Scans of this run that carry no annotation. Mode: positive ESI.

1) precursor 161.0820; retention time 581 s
top [> 50 %]: 161.0823 120.0558 121.0638
high [20–50 %]: 93.0452 134.0713 79.0297
mid [5–20 %]: 68.0501 105.0702 119.0857 80.0374

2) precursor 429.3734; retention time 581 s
top [> 50 %]: 165.0910
mid [5–20 %]: 57.0706 163.1116 71.0861 191.1066 177.0910 205.1223 149.0961 164.0832 85.1017

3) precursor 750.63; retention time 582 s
top [> 50 %]: 750.6301
low [≤ 5 %]: 95.0862 236.1499 152.0822 81.0705 109.1014 165.0910 465.3562 93.0709 119.0857

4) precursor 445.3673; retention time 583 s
top [> 50 %]: 139.0753 69.0704 57.0705 83.0861 81.0704 63.9094
high [20–50 %]: 97.1014 95.0860 71.0861 165.0910

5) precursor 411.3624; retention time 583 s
top [> 50 %]: 83.0861
high [20–50 %]: 97.0652 109.0651 69.0706 55.0550
mid [5–20 %]: 57.0706 97.1016 81.0705 71.0862 411.3644

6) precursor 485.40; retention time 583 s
top [> 50 %]: 177.0909
high [20–50 %]: 203.1065 165.0909
mid [5–20 %]: 221.1170 179.1065 176.0830 191.1066 189.0908 151.0752 69.0705

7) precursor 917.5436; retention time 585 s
top [> 50 %]: 561.2131
high [20–50 %]: 589.2059 545.2196 515.2083 487.2137 533.2183
mid [5–20 %]: 562.2163 621.2352 529.2245 501.2334

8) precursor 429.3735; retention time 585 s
top [> 50 %]: 165.0911
mid [5–20 %]: 57.0706 163.1118 205.1225 191.1068 71.0861 177.0911 149.0962 164.0833 85.1017

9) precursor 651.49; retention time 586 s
top [> 50 %]: 224.1393
mid [5–20 %]: 225.1426 203.1064 165.0911 196.1446 222.1243 142.0978 179.1066 175.0753 568.4449

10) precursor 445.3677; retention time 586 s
top [> 50 %]: 139.0753 69.0704 83.0860 57.0705
high [20–50 %]: 95.0858 97.1015 81.0705 109.1016 71.0860 165.0910

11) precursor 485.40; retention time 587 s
top [> 50 %]: 177.0910
high [20–50 %]: 203.1066 165.0910
mid [5–20 %]: 221.1172 191.1066 179.1065 176.0831 57.0706 189.0910 151.0753

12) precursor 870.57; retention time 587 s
top [> 50 %]: 533.2551 593.2761
high [20–50 %]: 592.2681
mid [5–20 %]: 459.2179 519.2388 531.2396 460.2245 492.2523
low [≤ 5 %]: 532.2454 591.2604

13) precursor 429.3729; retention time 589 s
top [> 50 %]: 165.0914
mid [5–20 %]: 57.0707 205.1228 163.1120 191.1069 71.0863 177.0914 149.0963 85.1018 164.0836

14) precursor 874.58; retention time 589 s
top [> 50 %]: 594.2784 595.2824 534.2585 535.2616
high [20–50 %]: 593.2742 533.2552 596.2852
mid [5–20 %]: 536.2645 461.2265 460.2220

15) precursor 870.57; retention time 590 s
top [> 50 %]: 533.2556 593.2766
high [20–50 %]: 592.2687
mid [5–20 %]: 459.2181 519.2394 460.2251 531.2402
low [≤ 5 %]: 532.2465 492.2532

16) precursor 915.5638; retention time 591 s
top [> 50 %]: 577.2456 549.2504 609.2709 531.2405
high [20–50 %]: 608.2639 591.2609 637.2660
mid [5–20 %]: 535.2354 550.2565 578.2484

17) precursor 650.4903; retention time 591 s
top [> 50 %]: 224.1396
mid [5–20 %]: 568.4481 469.3969 208.1446 203.1068 523.4263 165.0914 650.4929 196.1439 372.1909

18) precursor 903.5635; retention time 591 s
top [> 50 %]: 592.2686 531.2401 519.2420 591.2626 565.2450 537.2527 547.2356 533.2592 597.2699 459.2193

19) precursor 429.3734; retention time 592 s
top [> 50 %]: 165.0913
mid [5–20 %]: 57.0707 163.1120 191.1070 71.0862 205.1226 177.0911 149.0963 85.1018 81.0705

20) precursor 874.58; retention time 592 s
top [> 50 %]: 594.2786 595.2827 534.2587 535.2618
high [20–50 %]: 593.2742 533.2556 596.2852
mid [5–20 %]: 536.2644 460.2222 461.2263

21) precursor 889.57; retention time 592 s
top [> 50 %]: 550.2538 532.2432 610.2748 504.2488 549.2493 592.2648 560.2379 503.2443
high [20–50 %]: 531.2402 609.2699

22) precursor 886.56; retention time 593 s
top [> 50 %]: 549.2508 531.2402 503.2465 609.2714
high [20–50 %]: 591.2612 547.2349 559.2347 608.2640 475.2123 548.2409

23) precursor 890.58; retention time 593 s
top [> 50 %]: 550.2533 551.2572 532.2432 504.2485 533.2465 611.2764 610.2737 505.2516 593.2673 560.2372

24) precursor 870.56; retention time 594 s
top [> 50 %]: 533.2547 593.2757
high [20–50 %]: 592.2677
mid [5–20 %]: 459.2174 519.2381 460.2243 531.2391
low [≤ 5 %]: 532.2457 492.2520

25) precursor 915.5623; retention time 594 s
top [> 50 %]: 549.2496 577.2448 609.2700 531.2393
high [20–50 %]: 608.2625 591.2601 637.2654
mid [5–20 %]: 475.2113 535.2336 550.2534

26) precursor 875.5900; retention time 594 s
top [> 50 %]: 595.2809 535.2606 596.2842 594.2772 536.2639 534.2577
mid [5–20 %]: 593.2728 533.2542 461.2253 597.2866

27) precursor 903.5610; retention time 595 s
top [> 50 %]: 519.2412 592.2690 531.2388 565.2430 533.2580 597.2712 547.2332 537.2532 591.2587 459.2179

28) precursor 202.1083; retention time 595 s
top [> 50 %]: 161.0820
mid [5–20 %]: 120.0556 202.1084 93.0449 179.0922
low [≤ 5 %]: 79.0295 121.0639 134.0711

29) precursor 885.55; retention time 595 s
top [> 50 %]: 547.2333
high [20–50 %]: 549.2489 607.2548 608.2611 503.2481 548.2383 475.2087
mid [5–20 %]: 535.2303 501.2295 519.2416

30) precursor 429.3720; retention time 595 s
top [> 50 %]: 165.0908
mid [5–20 %]: 57.0705 163.1114 177.0907 205.1222 71.0860 191.1063 149.0958 164.0832 415.1494

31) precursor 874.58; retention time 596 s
top [> 50 %]: 594.2774 595.2812 534.2574 535.2604
high [20–50 %]: 593.2729 533.2542 596.2833
mid [5–20 %]: 536.2629 461.2261 460.2211

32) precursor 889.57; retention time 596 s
top [> 50 %]: 550.2526 532.2421 610.2731 504.2474 549.2479 592.2629 560.2365 531.2386 503.2434
high [20–50 %]: 551.2572

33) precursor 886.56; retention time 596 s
top [> 50 %]: 549.2502 531.2397 503.2458 609.2709 591.2606
high [20–50 %]: 559.2343 547.2339 608.2629 548.2405 521.2609

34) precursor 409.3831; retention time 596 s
top [> 50 %]: 95.0860 109.1015
high [20–50 %]: 81.0704 123.1171 137.1325 107.0859 121.1014 111.1172 69.0705 149.1326

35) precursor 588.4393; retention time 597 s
top [> 50 %]: 469.4049 203.1069
high [20–50 %]: 205.1225
mid [5–20 %]: 470.4084 245.1538 189.0913
low [≤ 5 %]: 69.0705

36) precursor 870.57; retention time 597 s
top [> 50 %]: 533.2556 593.2766
high [20–50 %]: 592.2687
mid [5–20 %]: 459.2181 519.2393 460.2249 531.2402
low [≤ 5 %]: 532.2462

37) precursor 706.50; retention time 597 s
top [> 50 %]: 495.2667
high [20–50 %]: 439.2037
mid [5–20 %]: 383.1414 551.3291 496.2701 57.0707
low [≤ 5 %]: 440.2082

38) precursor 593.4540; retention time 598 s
top [> 50 %]: 593.4537 533.2551
high [20–50 %]: 534.2584
mid [5–20 %]: 460.2235 461.2320
low [≤ 5 %]: 505.2202 462.2370 327.1571

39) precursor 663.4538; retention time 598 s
top [> 50 %]: 439.2040 495.2668
high [20–50 %]: 383.1413
mid [5–20 %]: 57.0707 496.2699 327.0779 440.2069
low [≤ 5 %]: 463.3554

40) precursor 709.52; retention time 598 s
top [> 50 %]: 495.2669 439.2041 496.2702
high [20–50 %]: 440.2078
mid [5–20 %]: 551.3293 383.1407 552.3346 497.2731 57.0708 384.1448

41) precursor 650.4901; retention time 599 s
top [> 50 %]: 224.1395
high [20–50 %]: 165.0911
mid [5–20 %]: 203.1068 428.3652 196.1445 225.1427 164.0833 222.1239 142.0976 217.1225

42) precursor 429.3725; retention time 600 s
top [> 50 %]: 165.0908
mid [5–20 %]: 57.0705 205.1225 163.1115 191.1063 71.0860 177.0909 149.0961 164.0826 95.0856

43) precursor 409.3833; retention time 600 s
top [> 50 %]: 95.0860 109.1015 137.1327
high [20–50 %]: 81.0704 121.1014 123.1170 149.1326 135.1169 107.0859 69.0705

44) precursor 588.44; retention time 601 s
top [> 50 %]: 469.4041
high [20–50 %]: 203.1066 205.1222
mid [5–20 %]: 470.4075 477.2716 533.3345 421.2094 189.0909 289.1371 245.1535

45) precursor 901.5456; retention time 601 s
top [> 50 %]: 563.2283
high [20–50 %]: 623.2493
mid [5–20 %]: 564.2316 622.2409 624.2525 489.1921 579.2601 519.2405
low [≤ 5 %]: 490.1976 549.2116

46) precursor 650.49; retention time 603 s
top [> 50 %]: 224.1392
high [20–50 %]: 165.0909
mid [5–20 %]: 568.4471 203.1064 523.4254 428.3643 196.1443 469.3791 164.0831 551.4206

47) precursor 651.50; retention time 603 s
top [> 50 %]: 224.1391
high [20–50 %]: 165.0909
mid [5–20 %]: 428.3644 164.0831 203.1064 196.1444
low [≤ 5 %]: 225.1424 205.1222 142.0974 568.4471

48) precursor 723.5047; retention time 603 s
top [> 50 %]: 428.3647 224.1391 165.0909
high [20–50 %]: 164.0830
mid [5–20 %]: 203.1065 205.1216 429.3671 648.4709 204.1138 217.1219

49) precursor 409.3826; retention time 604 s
top [> 50 %]: 95.0858 109.1014 81.0704 137.1324
high [20–50 %]: 123.1170 121.1013 149.1323 135.1167 107.0857 69.0705

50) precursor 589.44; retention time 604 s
top [> 50 %]: 469.4039 203.1065 470.4072
high [20–50 %]: 205.1222
mid [5–20 %]: 204.1101 189.0909 206.1255 57.0706
low [≤ 5 %]: 69.0705 71.0860

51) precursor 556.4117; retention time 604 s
top [> 50 %]: 469.4040 203.1065
high [20–50 %]: 205.1221
mid [5–20 %]: 291.1223 470.4066 165.0909 231.1013 189.0906 204.1107
low [≤ 5 %]: 217.1220

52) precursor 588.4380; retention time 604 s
top [> 50 %]: 469.4042
high [20–50 %]: 203.1066 205.1223
mid [5–20 %]: 470.4077
low [≤ 5 %]: 189.0910

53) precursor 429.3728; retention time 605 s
top [> 50 %]: 165.0909
mid [5–20 %]: 57.0705 71.0862 163.1118 205.1224 191.1065 177.0909 149.0962 95.0858 109.1013

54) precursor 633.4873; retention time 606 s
top [> 50 %]: 633.4866 204.1122
mid [5–20 %]: 147.0417 367.1868 205.1158
low [≤ 5 %]: 206.1285

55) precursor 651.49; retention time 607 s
top [> 50 %]: 224.1390
high [20–50 %]: 165.0908
mid [5–20 %]: 428.3647 203.1064 164.0830 205.1222
low [≤ 5 %]: 204.1132 217.1221

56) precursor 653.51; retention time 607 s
top [> 50 %]: 224.1390
mid [5–20 %]: 225.1422 165.0908
low [≤ 5 %]: 142.0974

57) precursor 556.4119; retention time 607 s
top [> 50 %]: 469.4043 203.1067
high [20–50 %]: 205.1223
mid [5–20 %]: 291.1228 470.4074 231.1017 165.0911 204.1112 189.0910
low [≤ 5 %]: 217.1218

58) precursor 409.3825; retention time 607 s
top [> 50 %]: 95.0859 109.1014
high [20–50 %]: 123.1170 81.0704 121.1013 137.1326 203.1796 107.0860 135.1168 149.1324

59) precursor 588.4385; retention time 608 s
top [> 50 %]: 469.4044 203.1067
high [20–50 %]: 205.1223
mid [5–20 %]: 470.4076
low [≤ 5 %]: 189.0906 204.1102

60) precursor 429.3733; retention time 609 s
top [> 50 %]: 165.0910
mid [5–20 %]: 57.0705 71.0861 205.1221 191.1064 163.1118 177.0912 149.0959 85.1017 164.0833

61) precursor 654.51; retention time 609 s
top [> 50 %]: 224.1393
high [20–50 %]: 225.1426
mid [5–20 %]: 165.0910 142.0975 226.1448
low [≤ 5 %]: 166.0945 83.0495

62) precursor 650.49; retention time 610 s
top [> 50 %]: 222.1237
high [20–50 %]: 165.0910 224.1394
mid [5–20 %]: 203.1066 428.3648 223.1271 164.0831 140.0818 217.1225 204.1133

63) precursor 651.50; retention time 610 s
top [> 50 %]: 222.1239 224.1395
high [20–50 %]: 165.0911
mid [5–20 %]: 203.1068 223.1271 428.3654 164.0834 140.0819 205.1225 217.1225

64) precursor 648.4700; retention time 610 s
top [> 50 %]: 222.1239
mid [5–20 %]: 203.1069 165.0911 140.0820 428.3655
low [≤ 5 %]: 164.0833 566.4330 521.4116

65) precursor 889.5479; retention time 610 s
top [> 50 %]: 551.2294 611.2502
mid [5–20 %]: 610.2421 552.2319 612.2523 477.1915 478.1974

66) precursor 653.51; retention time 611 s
top [> 50 %]: 224.1392
mid [5–20 %]: 225.1425 222.1235 165.0908 223.1268
low [≤ 5 %]: 83.0494 142.0974

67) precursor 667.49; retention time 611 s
top [> 50 %]: 222.1238
mid [5–20 %]: 223.1271 140.0819 165.0911 203.1067
low [≤ 5 %]: 224.1405

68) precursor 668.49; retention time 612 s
top [> 50 %]: 222.1238
high [20–50 %]: 223.1272
mid [5–20 %]: 224.1418 140.0818 165.0912 203.1067

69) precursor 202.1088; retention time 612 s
top [> 50 %]: 161.0822
mid [5–20 %]: 120.0558 202.1093 179.0930
low [≤ 5 %]: 79.0296 93.0450 134.0711 121.0635

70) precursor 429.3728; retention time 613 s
top [> 50 %]: 165.0910
mid [5–20 %]: 57.0706 205.1223 71.0861 191.1064 95.0857 177.0908 163.1119 164.0828 109.1014

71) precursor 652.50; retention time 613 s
top [> 50 %]: 222.1237
high [20–50 %]: 223.1269
mid [5–20 %]: 165.0910 140.0818 166.0944

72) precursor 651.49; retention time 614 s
top [> 50 %]: 222.1234
mid [5–20 %]: 223.1266 165.0908 140.0816

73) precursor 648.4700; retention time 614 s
top [> 50 %]: 222.1234
mid [5–20 %]: 165.0908 203.1064 140.0816 428.3642 164.0829 521.4100 566.4297
low [≤ 5 %]: 217.1221 205.1222

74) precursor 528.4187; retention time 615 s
top [> 50 %]: 263.1277 203.1067 262.1202
high [20–50 %]: 231.1017 202.0988 528.4113
mid [5–20 %]: 165.0909 428.3648 175.0749 204.1127

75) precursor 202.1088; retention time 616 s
top [> 50 %]: 161.0822
mid [5–20 %]: 120.0558 202.1092 179.0927 134.0717 93.0451 79.0296
low [≤ 5 %]: 121.0635 162.0882

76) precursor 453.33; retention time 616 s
top [> 50 %]: 318.7918 187.0363 336.8034 308.8075 453.3356
high [20–50 %]: 285.8163 226.8934 208.8832 325.8109
mid [5–20 %]: 291.8047

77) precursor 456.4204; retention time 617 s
top [> 50 %]: 456.4203
high [20–50 %]: 81.0705
mid [5–20 %]: 60.0452 95.0860 93.0704 107.0857
low [≤ 5 %]: 109.1016 70.0658 161.1328 135.1168

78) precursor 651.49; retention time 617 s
top [> 50 %]: 222.1239
mid [5–20 %]: 223.1272 165.0912 140.0819

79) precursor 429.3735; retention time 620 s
top [> 50 %]: 165.0910
mid [5–20 %]: 57.0706 163.1113 177.0908 191.1066 71.0861 205.1220 311.2933 149.0960 85.1017

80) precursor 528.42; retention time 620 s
top [> 50 %]: 263.1277 203.1065 262.1197
high [20–50 %]: 231.1019 202.0988
mid [5–20 %]: 165.0915 428.3662 97.0653 175.0757 167.0706

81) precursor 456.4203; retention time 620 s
top [> 50 %]: 456.4204
high [20–50 %]: 81.0704
mid [5–20 %]: 60.0451 71.0861 93.0702 95.0858 107.0860
low [≤ 5 %]: 70.0657 438.4109 85.1017

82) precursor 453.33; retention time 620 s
top [> 50 %]: 318.7921 336.8028 308.8075
high [20–50 %]: 453.3345 187.0363 325.8110 285.8152 208.8836 226.8941
mid [5–20 %]: 291.8043

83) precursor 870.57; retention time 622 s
top [> 50 %]: 533.2552 593.2763
high [20–50 %]: 592.2683 459.2178
mid [5–20 %]: 519.2388 531.2400 460.2245 532.2457 492.2521
low [≤ 5 %]: 591.2593

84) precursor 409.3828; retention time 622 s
top [> 50 %]: 109.1014 95.0859
high [20–50 %]: 81.0703 123.1169 121.1012 135.1166 107.0856 149.1324 203.1795 137.1320

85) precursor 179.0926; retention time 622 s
top [> 50 %]: 137.0821
high [20–50 %]: 56.0138 95.0607 97.0399 179.0930
mid [5–20 %]: 136.0867 110.0715 138.1023 162.1025 97.0762

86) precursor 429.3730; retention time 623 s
top [> 50 %]: 165.0912
mid [5–20 %]: 57.0706 71.0862 163.1119 205.1229 191.1067 164.0831 177.0911 95.0858 149.0965

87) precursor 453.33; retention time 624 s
top [> 50 %]: 318.7919 336.8026 308.8079
high [20–50 %]: 187.0366 453.3331 226.8941 325.8099 285.8155
mid [5–20 %]: 208.8833 291.8042

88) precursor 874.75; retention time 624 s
top [> 50 %]: 535.2612 595.2808 534.2577 594.2770 536.2643
high [20–50 %]: 596.2835 165.0912 167.0705 593.2722 533.2555

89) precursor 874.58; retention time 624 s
top [> 50 %]: 534.2578 535.2610 594.2772 595.2814
high [20–50 %]: 593.2734 533.2545
mid [5–20 %]: 536.2634 461.2262 165.0907 460.2218

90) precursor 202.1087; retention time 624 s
top [> 50 %]: 161.0821
mid [5–20 %]: 120.0557 202.1088 179.0928 79.0296 93.0451
low [≤ 5 %]: 121.0639 162.0859

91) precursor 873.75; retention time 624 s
top [> 50 %]: 534.2576 594.2773 535.2609
high [20–50 %]: 595.2819 593.2723 533.2545
mid [5–20 %]: 460.2218 461.2255 592.2671 459.2175

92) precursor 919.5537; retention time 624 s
top [> 50 %]: 595.2550 535.2322
high [20–50 %]: 594.2476 549.2513 608.2614
mid [5–20 %]: 607.2563 536.2322 475.2093 563.2690 596.2557

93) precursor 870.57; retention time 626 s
top [> 50 %]: 533.2547 593.2756
high [20–50 %]: 592.2678
mid [5–20 %]: 459.2175 519.2386 531.2393 460.2243 532.2454

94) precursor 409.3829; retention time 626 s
top [> 50 %]: 109.1013 95.0859
high [20–50 %]: 123.1169 149.1323 81.0703 135.1167 121.1012 203.1794 69.0705
mid [5–20 %]: 163.1479

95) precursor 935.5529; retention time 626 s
top [> 50 %]: 503.2435
high [20–50 %]: 579.2591 504.2500 465.2284 534.2273 535.2767
mid [5–20 %]: 461.2363 551.2529 452.2223 420.2302

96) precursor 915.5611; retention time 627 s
top [> 50 %]: 549.2494 577.2441 609.2701
high [20–50 %]: 531.2383 591.2599 637.2659 64.0284
mid [5–20 %]: 608.2634 550.2559 535.2334

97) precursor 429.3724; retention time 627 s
top [> 50 %]: 165.0909
mid [5–20 %]: 163.1116 57.0705 177.0908 71.0861 191.1067 205.1224 311.2940 149.0959 164.0832

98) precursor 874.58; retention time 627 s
top [> 50 %]: 534.2576 535.2610 594.2769 595.2812
high [20–50 %]: 593.2726 533.2543
mid [5–20 %]: 536.2633 460.2213 461.2253 596.2834

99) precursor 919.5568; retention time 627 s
top [> 50 %]: 491.2447 563.2665 519.2800 477.2725
high [20–50 %]: 503.2458 518.2308 535.2375 535.2624 475.2115 549.2494

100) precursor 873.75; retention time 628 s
top [> 50 %]: 534.2581 594.2780 535.2612 595.2818
high [20–50 %]: 593.2733 533.2548
mid [5–20 %]: 460.2214 461.2267 592.2676 536.2648

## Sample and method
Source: Euphorbiaceae
Mass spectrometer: Q-Exactive Plus
Preparation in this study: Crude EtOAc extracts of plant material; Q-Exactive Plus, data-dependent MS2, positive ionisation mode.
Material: plant crude extract
Method: Q-Exactive Plus, ddMS2, positive mode
Extract: ethyl acetate
Setting: New Caledonia
Project: New Caledonian Euphorbiaceae part1
